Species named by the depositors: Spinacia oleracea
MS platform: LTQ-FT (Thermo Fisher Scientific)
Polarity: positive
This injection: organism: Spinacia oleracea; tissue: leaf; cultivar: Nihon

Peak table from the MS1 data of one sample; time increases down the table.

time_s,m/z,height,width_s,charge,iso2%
3167,1490.040,1.2e4,213,-,-
3167,469.355,8.8e3,35,-,-
3167,1232.777,8.4e3,66,-,-
3169,1126.692,2.4e4,261,-,-
3171,614.277,1.2e4,49,-,-
3171,552.851,1.1e4,27,-,-
3171,789.777,1.0e4,46,-,-
3177,1251.297,8.7e3,60,-,-
3177,939.814,7.9e3,126,-,-
3184,308.001,2.6e4,13,-,-
3186,236.184,1.8e4,17,-,-
3186,350.117,1.1e4,20,-,-
3186,541.282,8.0e3,10,-,-
3196,789.807,8.4e3,5,-,-
3198,552.870,8.7e3,16,-,-
3198,614.292,8.4e3,11,-,-
3199,299.705,1.2e4,14,2,-
3199,691.072,1.1e4,20,-,-
3199,1225.700,1.0e4,18,1,35
3199,552.861,8.1e3,11,-,-
3206,552.876,8.7e3,22,-,-
3208,789.834,8.1e3,11,-,-
3210,552.843,1.0e4,18,-,-
3212,236.184,2.2e4,24,-,-
3214,552.855,8.9e3,17,-,-
3214,541.283,8.8e3,8,-,-
3221,601.418,1.8e4,26,-,-
3221,614.310,9.6e3,9,-,-
3221,552.881,8.8e3,9,-,-
3225,552.869,1.1e4,5,-,-
3227,614.293,1.4e4,26,-,-
3227,552.864,1.2e4,32,-,-
3227,425.283,9.4e3,13,-,-
3229,308.001,2.7e4,40,-,-
3229,691.068,1.4e4,11,-,-
3229,502.601,9.3e3,11,-,-
3229,1382.091,7.8e3,15,-,-
3240,565.406,1.3e4,19,1,-
3240,691.088,1.1e4,21,-,-
3240,614.308,1.0e4,11,-,-
